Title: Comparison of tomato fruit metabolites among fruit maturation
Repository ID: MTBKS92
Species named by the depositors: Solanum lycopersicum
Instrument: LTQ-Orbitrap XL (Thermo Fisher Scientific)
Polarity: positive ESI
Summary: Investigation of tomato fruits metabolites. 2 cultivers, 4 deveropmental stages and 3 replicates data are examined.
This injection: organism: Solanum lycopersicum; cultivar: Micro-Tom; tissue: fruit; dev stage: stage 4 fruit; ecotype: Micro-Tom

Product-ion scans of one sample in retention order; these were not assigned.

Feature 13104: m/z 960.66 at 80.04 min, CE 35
 m/z (Th)         I
   336.90        15
   338.84        19
   369.00         1
   394.74         1
   601.01        35
   618.43        56
   619.07       100
   762.99        21
   777.57         1
   779.01         7
   779.91        20
   780.72        13
   781.56         2
   819.24         1
   941.23         1
   942.13         2

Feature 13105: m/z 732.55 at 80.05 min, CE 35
 m/z (Th)         I
   546.85        35
   547.77        30
   594.54        20
   714.46       100
   715.17        35

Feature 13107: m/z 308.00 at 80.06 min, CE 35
 m/z (Th)         I
   243.99        75
   266.76       100
   280.83        56
   289.83        86
   290.75        32

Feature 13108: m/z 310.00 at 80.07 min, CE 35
 m/z (Th)         I
   278.31        67
   281.94        67
   292.02        41
   299.28       100

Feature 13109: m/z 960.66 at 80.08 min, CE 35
 m/z (Th)         I
   336.86        17
   338.94        14
   601.06        46
   618.30        55
   619.14       100
   620.56         2
   744.99         2
   762.88        21
   777.24         2
   778.39         2
   779.13         5
   779.88        13
   780.69        24
   924.97         1
   940.05         2
   941.42         4
   942.34         3

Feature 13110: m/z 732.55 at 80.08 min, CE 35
 m/z (Th)         I
   546.73        54
   714.08        38
   714.85       100
   722.46        36

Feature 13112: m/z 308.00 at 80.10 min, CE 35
 m/z (Th)         I
   279.95        48
   290.69       100

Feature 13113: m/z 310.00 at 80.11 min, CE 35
 m/z (Th)         I
   232.82        40
   251.79        48
   267.77       100
   286.33        21
   291.77        48
   292.89        45

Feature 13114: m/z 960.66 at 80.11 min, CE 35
 m/z (Th)         I
   336.85         8
   338.86        10
   601.11        27
   617.90         9
   618.92       100
   762.36         1
   763.04        12
   777.20         2
   778.37         3
   779.61        13
   780.57        14
   940.34         1
   941.22         1
   942.30         2

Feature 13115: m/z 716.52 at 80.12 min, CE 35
 m/z (Th)         I
   502.88         5
   574.98       100
   698.84         3

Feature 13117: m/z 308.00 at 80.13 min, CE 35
 m/z (Th)         I
   278.78         1
   280.91         1
   290.24         1
   290.86         1
   307.60       100

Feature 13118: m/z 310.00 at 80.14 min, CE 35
 m/z (Th)         I
   196.82        88
   235.79        95
   267.79       100
   291.96        95

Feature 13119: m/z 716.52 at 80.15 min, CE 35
 m/z (Th)         I
   502.80         4
   575.03       100
   698.79         2

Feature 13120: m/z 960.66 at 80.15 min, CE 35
 m/z (Th)         I
   336.84        11
   338.87        12
   601.07        33
   618.26        31
   619.01       100
   762.89        18
   777.26         1
   778.06         2
   778.88         1
   779.77        20
   780.75        17
   940.94         3
   942.10         4

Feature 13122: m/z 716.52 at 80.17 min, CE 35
 m/z (Th)         I
   502.90         3
   575.01       100
   698.74         2

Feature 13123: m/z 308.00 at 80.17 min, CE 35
 m/z (Th)         I
   265.72       100
   266.74        49
   279.82        74

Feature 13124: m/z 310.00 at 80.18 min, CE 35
 m/z (Th)         I
   268.71        58
   291.80        47
   292.94        17
   300.81       100

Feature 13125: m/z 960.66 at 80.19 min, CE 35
 m/z (Th)         I
   336.76         7
   338.84        11
   601.05        28
   617.34         4
   618.15        14
   618.98       100
   744.91         1
   762.31         1
   763.05        13
   777.35         2
   778.24         2
   779.17         4
   780.10        20
   780.96         5
   875.73         1
   942.03         2

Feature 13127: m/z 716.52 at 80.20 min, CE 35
 m/z (Th)         I
   502.85         2
   574.97       100
   698.65         2

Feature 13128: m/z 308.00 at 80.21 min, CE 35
 m/z (Th)         I
   287.85        79
   290.80       100

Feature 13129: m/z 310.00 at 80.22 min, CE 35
 m/z (Th)         I
   267.87       100

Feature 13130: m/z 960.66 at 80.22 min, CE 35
 m/z (Th)         I
   336.91         8
   338.90        10
   601.09        35
   618.12        26
   618.90       100
   745.03         2
   762.46         2
   763.12         9
   777.49         2
   778.52         2
   779.28         5
   780.06        13
   780.81        14
   792.22         2
   941.55         3
   942.44         1

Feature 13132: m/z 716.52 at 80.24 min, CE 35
 m/z (Th)         I
   502.86         1
   575.08       100
   698.72         1

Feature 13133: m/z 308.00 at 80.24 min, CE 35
 m/z (Th)         I
   290.21       100
   298.95        88

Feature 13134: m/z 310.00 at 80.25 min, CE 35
 m/z (Th)         I
   282.07        62
   302.76       100

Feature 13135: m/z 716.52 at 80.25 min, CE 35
 m/z (Th)         I
   503.86         1
   575.94       100
   716.91         4

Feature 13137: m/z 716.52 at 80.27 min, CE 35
 m/z (Th)         I
   502.96         1
   575.00       100

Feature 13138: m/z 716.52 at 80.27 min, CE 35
 m/z (Th)         I
   575.17        12
   576.07       100

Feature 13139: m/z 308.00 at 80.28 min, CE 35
 m/z (Th)         I
   232.76       100
   278.97        82
   279.75        36
   287.84        93

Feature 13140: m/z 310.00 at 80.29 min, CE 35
 m/z (Th)         I
   281.80       100
   291.81        42
   292.77        52

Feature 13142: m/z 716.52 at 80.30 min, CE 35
 m/z (Th)         I
   575.03       100

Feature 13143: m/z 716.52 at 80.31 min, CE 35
 m/z (Th)         I
   575.97       100
   716.84         2

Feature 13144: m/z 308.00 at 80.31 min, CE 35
 m/z (Th)         I
   289.86        50
   290.75       100

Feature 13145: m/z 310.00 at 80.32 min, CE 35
 m/z (Th)         I
   259.09       100

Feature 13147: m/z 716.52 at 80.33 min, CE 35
 m/z (Th)         I
   502.85         1
   574.95       100

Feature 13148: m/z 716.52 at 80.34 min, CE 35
 m/z (Th)         I
   575.96       100

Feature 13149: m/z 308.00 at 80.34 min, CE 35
 m/z (Th)         I
   266.97        93
   272.71        47
   286.96        71
   291.09       100

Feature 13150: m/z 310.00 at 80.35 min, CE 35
 m/z (Th)         I
   155.99        61
   268.75        90
   283.78        52
   289.72       100
   292.79        78

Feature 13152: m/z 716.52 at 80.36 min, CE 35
 m/z (Th)         I
   502.84         1
   575.02       100

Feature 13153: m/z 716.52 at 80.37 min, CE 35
 m/z (Th)         I
   575.95       100
   716.73         2
